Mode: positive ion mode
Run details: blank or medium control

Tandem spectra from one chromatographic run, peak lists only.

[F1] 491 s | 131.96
(132.10,145), (131.96,274), (131.93,218), (121.97,999), (114.96,102),
(113.97,63), (108.91,69), (103.96,66), (99.51,92), (92.53,59),
(90.94,63), (90.90,171)

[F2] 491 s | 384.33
(384.64,36), (384.33,999), (384.25,102), (368.38,41), (361.21,42),
(361.12,54), (341.93,41), (341.10,39), (338.33,34), (331.14,34),
(331.09,41), (330.15,32), (311.16,46), (276.87,37), (267.09,39),
(265.11,34), (264.18,34), (258.99,32), (256.82,44), (255.12,64),
(219.95,32), (207.01,32), (189.10,37), (185.07,98), (167.05,41),
(165.98,41), (137.06,42), (132.05,37)

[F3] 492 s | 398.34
(398.35,132), (393.99,106), (378.00,267), (377.51,115), (377.00,755),
(368.51,141), (368.00,182), (367.51,229), (367.00,952), (357.50,217),
(357.00,500), (356.00,100), (346.00,241), (335.99,185), (325.98,120),
(265.27,162), (264.27,364), (262.26,129), (247.93,106), (227.92,138),
(184.07,999), (149.99,132), (133.97,638), (131.97,223), (117.96,126),
(115.96,761), (113.96,135), (95.08,118)

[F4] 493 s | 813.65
(813.68,307), (811.67,38), (185.08,48), (184.07,999), (125.00,43)

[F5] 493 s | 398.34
(395.01,89), (389.51,102), (388.51,145), (378.01,270), (377.50,124),
(377.00,462), (376.01,253), (367.50,232), (367.00,999), (366.00,115),
(358.00,198), (357.76,70), (357.50,128), (357.00,300), (353.36,75),
(349.00,87), (346.99,173), (339.32,72), (338.99,70), (335.98,158),
(331.95,94), (264.27,160), (207.11,75), (184.07,330), (133.97,379),
(116.97,68), (115.96,609), (111.01,79)

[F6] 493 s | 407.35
(398.84,55), (398.34,100), (363.82,22), (359.88,23), (356.30,30),
(349.30,23), (334.64,23), (265.27,73), (264.27,540), (262.25,67),
(185.08,45), (184.07,999), (125.00,72), (95.08,21), (86.10,32),
(85.10,49), (82.06,37), (81.07,22)

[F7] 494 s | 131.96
(132.10,52), (132.08,48), (131.97,50), (131.93,187), (123.96,137),
(121.97,999), (116.97,36), (108.90,50), (90.05,73), (86.09,112)

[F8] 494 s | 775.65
(776.04,21), (775.64,144), (773.64,112), (773.55,50), (772.46,25),
(765.93,30), (635.58,23), (633.58,75), (590.20,23), (515.25,27),
(464.34,24), (375.99,22), (340.30,27), (340.18,29), (329.14,33),
(321.12,25), (310.31,24), (298.97,24), (263.87,21), (191.12,22),
(185.08,48), (184.37,24), (184.07,999), (183.50,32), (177.11,27),
(166.06,23), (117.10,35), (86.10,46)

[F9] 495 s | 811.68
(811.66,46), (185.08,48), (184.07,999), (125.00,44)

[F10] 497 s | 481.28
(481.40,76), (481.29,999), (480.95,60), (479.34,76), (479.25,108),
(472.74,89), (457.71,60), (451.10,70), (445.73,82), (428.82,67),
(417.93,51), (339.19,54), (338.98,70), (335.95,57), (299.21,70),
(277.94,60), (264.27,86), (260.23,70), (253.84,70), (251.84,76),
(248.96,57), (236.06,63), (190.56,54), (188.02,89), (167.04,76),
(151.15,73)

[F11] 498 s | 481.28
(481.34,113), (481.29,999), (481.23,99), (470.33,79), (463.84,49),
(463.80,44), (457.84,52), (449.01,42), (445.13,42), (434.30,106),
(429.26,57), (428.09,44), (423.30,49), (416.97,42), (404.67,91),
(397.17,39), (391.75,47), (363.36,57), (358.93,64), (307.19,39),
(299.34,54), (294.09,67), (267.98,52), (267.55,64), (255.15,67),
(255.12,57), (236.87,52), (235.13,54)

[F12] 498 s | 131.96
(131.96,265), (131.93,334), (126.92,72), (121.97,999), (108.51,121),
(90.90,183)

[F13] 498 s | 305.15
(305.16,999), (267.16,38), (258.21,45), (240.84,40), (219.87,32),
(217.90,40), (137.92,44), (113.00,36)

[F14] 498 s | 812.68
(812.67,37), (185.08,48), (184.07,999), (125.00,21)

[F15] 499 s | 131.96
(132.11,46), (131.96,89), (131.93,183), (121.97,999), (121.87,62),
(118.91,48), (108.91,106), (103.95,53), (90.90,101), (89.06,70),
(86.09,86)

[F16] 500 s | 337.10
(337.35,103), (337.17,82), (337.11,999), (336.85,82), (322.36,85),
(322.32,139), (321.31,288), (258.85,110), (247.93,75), (244.84,71),
(241.99,82), (235.25,71), (233.22,103), (227.06,100), (209.19,68),
(201.86,75), (181.16,68), (179.18,68), (167.14,110), (149.11,85),
(142.12,85), (135.12,78), (123.12,121), (114.10,78), (111.12,103),
(109.10,71), (83.08,245), (81.07,75)

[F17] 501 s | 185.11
(185.11,999), (185.04,76), (179.98,70), (163.96,89), (161.97,82),
(153.93,104), (141.96,174), (134.96,73), (132.97,142), (116.95,89),
(114.95,101), (91.95,70)

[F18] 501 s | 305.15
(305.16,999), (304.98,45), (289.20,53), (288.23,66), (276.87,58),
(261.23,61), (257.90,63), (191.00,61), (167.99,148), (131.93,50),
(90.98,84)

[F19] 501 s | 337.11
(337.17,217), (337.11,999), (336.90,451), (335.27,125), (335.15,114),
(322.34,201), (321.31,244), (319.30,98), (318.89,147), (309.90,109),
(298.20,98), (297.94,98), (264.82,157), (254.24,109), (248.99,109),
(226.21,261), (218.86,163), (212.30,147), (210.63,130), (200.85,103),
(196.07,109), (154.17,147), (149.13,103), (142.12,163), (128.11,98),
(128.07,103), (97.07,103), (86.06,130)

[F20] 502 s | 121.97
(122.11,65), (121.97,999), (115.94,124), (113.96,124), (111.97,84),
(99.95,216), (92.90,43), (90.93,81)

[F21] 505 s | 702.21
(505.10,80), (446.12,310), (445.12,486), (429.09,222), (373.10,235),
(372.10,525), (371.10,999), (360.03,86), (359.03,114), (358.07,90),
(356.07,108), (355.07,385), (341.01,131), (299.06,484), (297.08,204),
(285.03,82), (285.00,86), (282.06,155), (281.05,175), (268.02,86),
(267.00,108), (239.09,84), (225.03,146), (223.06,446), (207.03,175),
(184.07,84), (167.05,121), (149.04,148)

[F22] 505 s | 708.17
(708.17,999), (706.26,80), (699.83,41), (661.53,39), (605.82,48),
(559.20,39), (418.28,41), (400.82,48), (374.10,80), (372.10,53),
(361.02,48), (359.07,41), (358.08,46), (357.06,54), (301.06,58),
(301.03,41), (300.09,37), (287.00,37), (283.05,44), (281.05,48),
(269.04,44), (241.09,37), (227.04,61), (225.04,61), (217.12,51),
(192.10,54), (156.98,39), (80.94,37)

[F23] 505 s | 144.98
(144.98,298), (131.96,307), (123.96,28), (121.97,999)

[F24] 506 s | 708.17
(708.18,999), (705.18,102), (688.25,82), (652.83,71), (647.85,68),
(549.89,68), (448.12,108), (431.89,74), (430.08,131), (387.25,68),
(381.14,62), (374.09,108), (373.09,97), (366.14,77), (358.07,97),
(357.07,91), (356.07,68), (356.04,68), (344.03,88), (299.06,88),
(285.00,82), (268.00,94), (264.96,74), (226.30,74), (225.07,79),
(224.07,102), (207.03,88), (150.04,71)

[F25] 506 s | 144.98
(144.98,252), (131.96,331), (123.96,64), (122.97,21), (121.97,999)

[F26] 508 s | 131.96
(132.08,61), (131.97,209), (131.93,33), (122.97,25), (121.96,999),
(121.77,32), (121.03,41), (120.02,38), (112.95,29), (109.51,33),
(108.91,37), (103.05,46), (90.90,35), (89.00,49), (86.10,140),
(82.94,40)

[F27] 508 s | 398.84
(397.19,96), (391.33,84), (378.07,84), (377.00,171), (367.01,246),
(357.50,100), (356.99,174), (347.99,100), (346.99,156), (335.99,106),
(295.98,137), (273.99,81), (269.93,118), (265.94,156), (265.27,112),
(264.27,479), (247.92,109), (246.00,87), (245.93,90), (185.07,143),
(184.07,999), (165.95,87), (149.98,103), (133.96,84), (115.96,209),
(111.00,87), (107.03,109), (80.94,78)

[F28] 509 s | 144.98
(144.98,384), (131.96,344), (122.97,31), (121.97,999)

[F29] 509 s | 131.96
(132.11,52), (131.96,446), (131.93,189), (122.97,59), (121.97,999),
(121.94,38), (108.92,73), (90.90,106), (86.10,59)

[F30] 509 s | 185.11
(185.11,999), (185.07,183), (169.08,70), (167.12,54), (163.93,66),
(162.99,66), (161.96,66), (160.97,70), (156.07,82), (155.98,57),
(154.96,66), (146.95,51), (143.96,145), (142.99,51), (134.96,79),
(133.97,57), (117.98,57), (89.07,51)

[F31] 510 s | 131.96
(132.06,26), (131.96,401), (131.93,156), (123.98,32), (123.96,77),
(122.96,37), (121.96,999), (121.93,40), (118.92,39), (108.91,40),
(98.06,37), (90.90,66), (86.10,164)

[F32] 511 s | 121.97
(122.10,44), (122.07,56), (122.05,33), (121.96,999), (113.96,38),
(109.94,24), (101.51,32), (99.95,27), (98.94,26), (90.95,33),
(90.93,18), (77.00,43)

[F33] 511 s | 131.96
(131.96,555), (131.93,135), (121.96,999), (113.96,97), (90.90,135),
(86.10,54)

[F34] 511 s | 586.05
(586.04,999), (584.30,60), (566.33,60), (559.02,108), (558.38,60),
(558.00,614), (538.01,76), (455.99,67), (445.40,86), (435.36,80),
(425.07,60), (420.74,95), (394.65,67), (386.19,60), (337.17,92),
(322.14,83), (308.28,57), (269.93,64), (265.27,70), (245.94,169),
(224.99,57), (221.06,60), (218.93,67), (212.91,67), (204.97,92),
(168.01,76), (122.00,95), (115.97,76)

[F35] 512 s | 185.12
(185.11,999), (185.08,66), (173.22,112), (167.11,53), (163.96,109),
(161.98,81), (157.98,56), (143.96,87), (141.95,53), (122.10,53),
(117.97,62), (114.96,175), (114.07,69), (96.09,50)

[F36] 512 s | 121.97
(122.10,54), (121.97,999), (115.97,26), (115.94,21), (113.96,82),
(108.07,31), (100.94,27), (100.51,34), (99.95,35)

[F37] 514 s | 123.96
(124.09,999), (124.05,7), (124.03,6), (123.96,129), (121.96,6),
(117.94,7), (114.97,10), (113.97,6), (108.07,7), (107.06,20),
(99.95,6), (90.94,8), (84.07,7), (84.06,6), (83.06,21)

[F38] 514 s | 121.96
(122.06,93), (121.96,999), (109.51,39), (99.95,47), (98.95,32)

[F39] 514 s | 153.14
(153.14,999), (153.12,164), (153.09,46), (124.08,58), (113.97,51),
(111.10,80), (111.07,53), (96.09,101), (89.05,63)

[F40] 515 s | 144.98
(144.98,365), (131.96,270), (123.96,32), (121.97,999)

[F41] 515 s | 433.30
(433.30,999), (428.19,117), (426.81,108), (426.30,295), (425.82,146),
(425.30,349), (424.31,136), (290.15,92), (276.11,92), (272.03,108),
(265.27,108), (256.00,111), (239.00,117), (237.99,89), (230.00,92),
(219.10,101), (214.99,130), (197.02,212), (194.99,184), (184.07,133),
(181.00,105), (180.00,89), (179.00,181), (164.99,136), (140.99,86),
(122.97,111), (93.07,174), (86.10,222)

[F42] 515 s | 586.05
(586.05,999), (583.36,73), (583.27,85), (558.01,285), (556.01,65),
(530.93,73), (529.41,65), (475.99,73), (472.92,100), (455.98,123),
(401.84,62), (393.97,167), (363.06,79), (359.22,62), (350.96,65),
(345.14,85), (311.95,65), (305.30,71), (294.17,73), (290.92,91),
(267.94,109), (245.94,71), (228.91,162), (227.99,71), (227.92,68),
(222.08,106), (173.08,82), (133.93,65)

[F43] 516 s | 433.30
(433.30,999), (426.30,87), (425.81,125), (425.30,285), (424.80,125),
(424.30,120), (396.84,90), (376.23,77), (375.14,100), (362.17,72),
(327.17,67), (293.65,70), (281.10,180), (267.09,92), (264.27,67),
(255.99,125), (214.98,75), (210.99,122), (199.01,67), (198.01,95),
(197.00,152), (194.99,282), (184.08,105), (181.00,82), (179.00,167),
(164.98,250), (139.04,87), (135.11,75)

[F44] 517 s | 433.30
(433.30,999), (431.27,51), (426.31,75), (425.81,94), (425.30,43),
(424.80,47), (424.30,64), (359.16,42), (282.11,47), (281.10,108),
(249.91,37), (248.99,40), (230.00,47), (229.00,91), (222.03,57),
(214.99,42), (213.00,126), (210.99,80), (198.99,59), (197.01,215),
(195.99,50), (194.99,101), (184.07,84), (180.98,170), (180.00,73),
(179.00,239), (164.99,66), (159.04,38)

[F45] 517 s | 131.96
(132.10,67), (131.96,369), (131.93,181), (121.96,999), (99.51,95),
(90.90,44), (88.01,65)

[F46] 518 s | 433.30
(433.30,999), (430.98,39), (426.30,41), (425.80,47), (425.30,125),
(424.29,46), (351.18,59), (297.10,56), (283.08,63), (281.10,48),
(274.01,35), (267.09,48), (264.27,32), (230.00,70), (229.00,137),
(214.98,34), (213.01,65), (210.99,111), (198.99,91), (197.01,168),
(196.98,71), (196.00,32), (194.99,213), (184.07,53), (180.98,58),
(179.00,217), (164.98,88), (82.93,30)

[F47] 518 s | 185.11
(185.11,999), (185.08,167), (170.96,68), (163.96,90), (161.97,160),
(158.94,87), (149.97,49), (142.95,58), (131.09,73), (130.94,53),
(126.09,51), (115.96,63), (114.95,63), (103.95,58), (101.07,75)

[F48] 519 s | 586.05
(586.04,999), (585.93,66), (558.02,367), (538.42,86), (538.00,80),
(497.01,80), (496.01,63), (475.99,63), (437.34,119), (413.99,127),
(373.96,63), (371.96,61), (357.11,75), (352.96,63), (347.34,61),
(298.96,83), (293.17,61), (291.10,72), (290.92,138), (287.95,66),
(274.93,130), (268.98,124), (248.94,61), (228.91,83), (226.93,63),
(210.92,80), (206.98,80), (177.11,66)

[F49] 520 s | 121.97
(122.10,98), (122.07,121), (121.97,999), (103.94,27), (100.95,28),
(99.95,27)

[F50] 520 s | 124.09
(124.13,9), (124.09,999), (124.04,8), (123.96,157), (99.94,6),
(83.06,13)

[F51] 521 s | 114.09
(114.09,716), (113.96,999), (110.52,115), (109.01,91), (108.96,85),
(108.01,148), (102.50,74), (102.01,63), (101.51,60), (101.01,91),
(100.95,135), (100.01,49), (99.50,129), (99.00,151), (98.50,88),
(92.80,63), (90.95,472), (90.50,80), (90.00,88)
